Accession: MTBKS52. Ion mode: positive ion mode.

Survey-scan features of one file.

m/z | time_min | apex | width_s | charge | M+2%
101.069 | 10.67 | 9.5e0 | 7 | - | -
143.964 | 10.68 | 2.0e1 | 7 | - | -
140.996 | 10.68 | 2.0e1 | 3 | - | -
130.010 | 10.68 | 1.1e1 | 9 | - | -
286.117 | 10.68 | 7.1e0 | 5 | - | -
110.517 | 10.68 | 5.1e0 | 7 | - | -
127.968 | 10.68 | 4.1e0 | 3 | - | -
169.978 | 10.69 | 1.2e1 | 5 | - | -
102.016 | 10.69 | 6.1e0 | 4 | - | -
153.122 | 10.71 | 3.0e0 | 3 | - | -
109.023 | 10.71 | 3.0e0 | 4 | - | -
115.969 | 10.71 | 2.4e1 | 4 | - | -
163.992 | 10.71 | 8.1e0 | 4 | - | -
213.886 | 10.71 | 7.1e0 | 5 | - | -
140.957 | 10.71 | 6.1e0 | 4 | - | -
781.324 | 10.71 | 3.0e0 | 4 | - | -
127.973 | 10.71 | 3.0e0 | 4 | - | -
141.962 | 10.73 | 4.2e1 | 4 | - | -
699.359 | 10.73 | 3.3e1 | 6 | - | -
569.238 | 10.73 | 9.1e0 | 4 | - | -
126.956 | 10.73 | 4.1e0 | 5 | - | -
368.648 | 10.73 | 4.1e0 | 3 | - | -
130.966 | 10.74 | 2.9e1 | 11 | - | -
110.019 | 10.76 | 3.6e1 | 48 | - | -
699.373 | 10.76 | 2.6e1 | 7 | - | -
113.018 | 10.76 | 1.9e1 | 4 | - | -
101.073 | 10.76 | 1.0e1 | 9 | - | -
130.970 | 10.77 | 3.4e1 | 21 | - | -
140.992 | 10.77 | 1.4e1 | 3 | - | -
366.147 | 10.77 | 7.1e0 | 4 | - | -
117.931 | 10.77 | 4.1e0 | 5 | - | -
245.887 | 10.78 | 5.1e0 | 5 | - | -
731.297 | 10.79 | 2.8e1 | 4 | - | -
101.509 | 10.80 | 5.1e0 | 3 | - | -
417.227 | 10.80 | 3.0e0 | 6 | - | -
111.521 | 10.81 | 2.3e1 | 10 | - | -
368.152 | 10.81 | 1.4e1 | 5 | - | -
130.009 | 10.81 | 1.0e1 | 6 | - | -
497.329 | 10.81 | 9.1e0 | 4 | - | -
114.976 | 10.81 | 6.7e0 | 4 | - | -
700.356 | 10.82 | 1.3e1 | 5 | - | -
140.997 | 10.82 | 1.0e1 | 3 | - | -
112.514 | 10.82 | 9.7e0 | 5 | - | -
109.020 | 10.82 | 4.1e0 | 3 | - | -
112.966 | 10.82 | 1.3e1 | 4 | - | -
452.246 | 10.82 | 6.1e0 | 4 | - | -
101.504 | 10.83 | 3.0e0 | 5 | - | -
139.988 | 10.84 | 2.7e1 | 5 | - | -
182.990 | 10.85 | 1.4e1 | 5 | - | -
303.889 | 10.85 | 5.1e0 | 5 | - | -
142.959 | 10.86 | 6.3e0 | 6 | - | -
113.015 | 10.88 | 1.4e1 | 11 | - | -
100.509 | 10.89 | 3.2e1 | 44 | - | -
278.224 | 10.89 | 2.7e1 | 5 | - | -
158.006 | 10.89 | 1.4e1 | 5 | - | -
176.972 | 10.89 | 3.0e0 | 3 | - | -
131.974 | 10.89 | 3.0e0 | 4 | - | -
154.988 | 10.91 | 1.9e1 | 6 | - | -
128.955 | 10.93 | 3.3e1 | 22 | - | -
111.523 | 10.93 | 2.4e1 | 10 | - | -
114.078 | 10.93 | 4.1e0 | 6 | - | -
256.924 | 10.93 | 3.0e0 | 3 | - | -
117.962 | 10.93 | 1.2e1 | 5 | - | -
100.011 | 10.94 | 1.1e1 | 10 | - | -
102.132 | 10.94 | 7.1e0 | 7 | - | -
163.996 | 10.94 | 4.1e0 | 5 | - | -
413.210 | 10.94 | 3.0e0 | 6 | - | -
140.956 | 10.95 | 4.3e0 | 4 | - | -
102.514 | 10.95 | 3.0e0 | 3 | - | -
184.991 | 10.96 | 2.7e1 | 4 | - | -
101.008 | 10.96 | 5.1e0 | 5 | - | -
186.966 | 10.97 | 3.8e1 | 8 | - | -
101.072 | 10.97 | 1.6e1 | 9 | - | -
527.241 | 10.97 | 1.1e1 | 7 | - | -
153.993 | 10.97 | 7.4e0 | 4 | - | -
112.522 | 10.98 | 1.7e1 | 10 | - | -
101.506 | 10.98 | 5.1e0 | 9 | - | -
137.965 | 10.98 | 3.0e0 | 4 | - | -
467.172 | 10.99 | 3.0e0 | 6 | - | -
159.968 | 11.00 | 1.2e1 | 5 | - | -
505.257 | 11.01 | 2.7e1 | 5 | - | -
115.965 | 11.01 | 1.9e1 | 7 | - | -
158.004 | 11.02 | 1.3e1 | 4 | - | -
108.021 | 11.03 | 3.0e0 | 5 | - | -
348.136 | 11.04 | 6.1e0 | 6 | - | -
184.987 | 11.05 | 2.7e1 | 12 | - | -
114.014 | 11.05 | 8.1e0 | 6 | - | -
236.936 | 11.06 | 6.3e0 | 5 | - | -
171.993 | 11.07 | 6.1e0 | 6 | - | -
111.520 | 11.08 | 2.6e1 | 13 | - | -
165.986 | 11.08 | 1.0e1 | 7 | - | -
101.012 | 11.08 | 6.1e0 | 4 | - | -
479.298 | 11.09 | 3.5e1 | 4 | - | -
635.223 | 11.09 | 1.9e1 | 4 | - | -
633.209 | 11.09 | 1.6e1 | 3 | - | -
243.895 | 11.09 | 1.2e1 | 4 | - | -
171.998 | 11.09 | 7.1e0 | 4 | - | -
469.262 | 11.09 | 4.1e0 | 4 | - | -
165.986 | 11.10 | 1.0e1 | 7 | - | -
157.001 | 11.10 | 6.2e0 | 4 | - | -
141.960 | 11.11 | 4.2e1 | 6 | - | -
505.259 | 11.12 | 2.1e1 | 3 | - | -
159.965 | 11.12 | 1.2e1 | 3 | - | -
160.977 | 11.12 | 4.1e0 | 4 | - | -
479.289 | 11.13 | 3.6e1 | 5 | - | -
282.906 | 11.13 | 6.0e0 | 4 | - | -
102.032 | 11.13 | 5.9e0 | 4 | - | -
130.966 | 11.14 | 3.1e1 | 11 | - | -
128.955 | 11.15 | 3.0e1 | 6 | - | -
100.011 | 11.15 | 1.3e1 | 7 | - | -
112.087 | 11.15 | 5.1e0 | 4 | - | -
102.131 | 11.15 | 5.1e0 | 5 | - | -
601.278 | 11.15 | 5.1e0 | 3 | - | -
114.018 | 11.15 | 3.0e0 | 5 | - | -
143.959 | 11.15 | 2.4e1 | 10 | - | -
559.189 | 11.15 | 5.5e0 | 2 | - | -
102.085 | 11.15 | 3.0e0 | 3 | - | -
111.985 | 11.17 | 1.6e1 | 3 | - | -
130.004 | 11.17 | 7.1e0 | 5 | - | -
101.964 | 11.17 | 3.0e0 | 3 | - | -
139.989 | 11.18 | 2.9e1 | 5 | - | -
112.517 | 11.18 | 2.4e1 | 14 | - | -
145.957 | 11.18 | 1.6e1 | 5 | - | -
101.073 | 11.18 | 1.2e1 | 5 | - | -
147.958 | 11.18 | 6.1e0 | 3 | - | -
596.314 | 11.19 | 1.2e1 | 9 | - | -
287.124 | 11.19 | 5.1e0 | 5 | - | -
176.973 | 11.19 | 4.1e0 | 3 | - | -
100.006 | 11.20 | 1.1e1 | 4 | - | -
140.959 | 11.20 | 9.3e0 | 4 | - | -
110.523 | 11.20 | 6.1e0 | 5 | - | -
115.965 | 11.21 | 2.1e1 | 5 | - | -
569.238 | 11.21 | 1.0e1 | 6 | - | -
242.896 | 11.21 | 3.5e0 | 5 | - | -
128.952 | 11.22 | 3.1e1 | 5 | - | -
412.206 | 11.22 | 9.1e0 | 4 | - | -
522.533 | 11.22 | 5.1e0 | 4 | - | -
142.994 | 11.23 | 8.9e0 | 6 | - | -
101.006 | 11.23 | 6.1e0 | 4 | - | -
159.966 | 11.24 | 1.1e1 | 4 | - | -
101.508 | 11.24 | 7.7e0 | 9 | - | -
559.179 | 11.25 | 1.7e1 | 6 | - | -
110.517 | 11.25 | 5.1e0 | 4 | - | -
115.969 | 11.26 | 2.0e1 | 7 | - | -
580.288 | 11.27 | 1.8e1 | 5 | - | -
568.231 | 11.27 | 1.0e1 | 3 | - | -
154.998 | 11.28 | 1.8e1 | 6 | - | -
158.003 | 11.28 | 1.4e1 | 8 | - | -
527.242 | 11.29 | 1.8e1 | 3 | - | -
140.998 | 11.29 | 1.5e1 | 5 | - | -
263.241 | 11.29 | 9.1e0 | 5 | - | -
558.171 | 11.30 | 1.3e1 | 10 | - | -
169.974 | 11.30 | 1.1e1 | 5 | - | -
101.070 | 11.30 | 1.0e1 | 2 | - | -
114.019 | 11.30 | 5.1e0 | 6 | - | -
982.557 | 11.31 | 8.1e0 | 4 | - | -
112.964 | 11.31 | 1.2e1 | 8 | - | -
156.965 | 11.31 | 9.9e0 | 3 | - | -
507.270 | 11.32 | 2.6e1 | 6 | - | -
114.966 | 11.34 | 6.1e0 | 6 | - | -
101.504 | 11.35 | 6.1e0 | 6 | - | -
186.959 | 11.37 | 3.3e1 | 4 | - | -
111.521 | 11.37 | 3.1e1 | 19 | - | -
527.246 | 11.37 | 1.5e1 | 7 | - | -
291.186 | 11.37 | 8.1e0 | 4 | - | -
144.988 | 11.39 | 7.1e0 | 4 | - | -
112.102 | 11.39 | 3.0e0 | 4 | - | -
287.121 | 11.40 | 6.1e0 | 4 | - | -
101.016 | 11.41 | 6.1e0 | 3 | - | -
184.986 | 11.42 | 2.8e1 | 8 | - | -
154.994 | 11.42 | 2.2e1 | 5 | - | -
258.882 | 11.42 | 1.1e1 | 5 | - | -
532.354 | 11.43 | 3.2e1 | 3 | - | -
130.966 | 11.43 | 2.6e1 | 6 | - | -
633.205 | 11.43 | 2.4e1 | 3 | - | -
508.275 | 11.43 | 5.1e0 | 4 | - | -
186.964 | 11.44 | 4.1e1 | 8 | - | -
619.257 | 11.44 | 1.4e1 | 6 | - | -
111.979 | 11.44 | 1.2e1 | 6 | - | -
505.242 | 11.44 | 1.1e1 | 5 | - | -
240.100 | 11.45 | 7.8e0 | 5 | - | -
534.215 | 11.45 | 4.1e0 | 3 | - | -
452.248 | 11.47 | 2.7e1 | 7 | - | -
261.227 | 11.48 | 3.8e1 | 3 | - | -
143.963 | 11.48 | 2.8e1 | 14 | - | -
336.269 | 11.48 | 2.6e1 | 5 | - | -
158.007 | 11.48 | 1.1e1 | 5 | - | -
154.998 | 11.49 | 1.7e1 | 4 | - | -
469.237 | 11.50 | 2.3e1 | 6 | - | -
165.986 | 11.50 | 1.0e1 | 5 | - | -
110.521 | 11.50 | 4.1e0 | 4 | - | -
532.351 | 11.51 | 3.9e1 | 6 | - | -
354.273 | 11.51 | 3.7e1 | 7 | - | -
337.282 | 11.51 | 3.4e1 | 9 | - | -
139.990 | 11.51 | 3.3e1 | 13 | - | -
128.955 | 11.51 | 2.8e1 | 7 | - | -
101.073 | 11.52 | 1.1e1 | 5 | - | -
101.504 | 11.53 | 9.1e0 | 6 | - | -
130.007 | 11.53 | 6.1e0 | 6 | - | -
176.978 | 11.53 | 5.1e0 | 5 | - | -
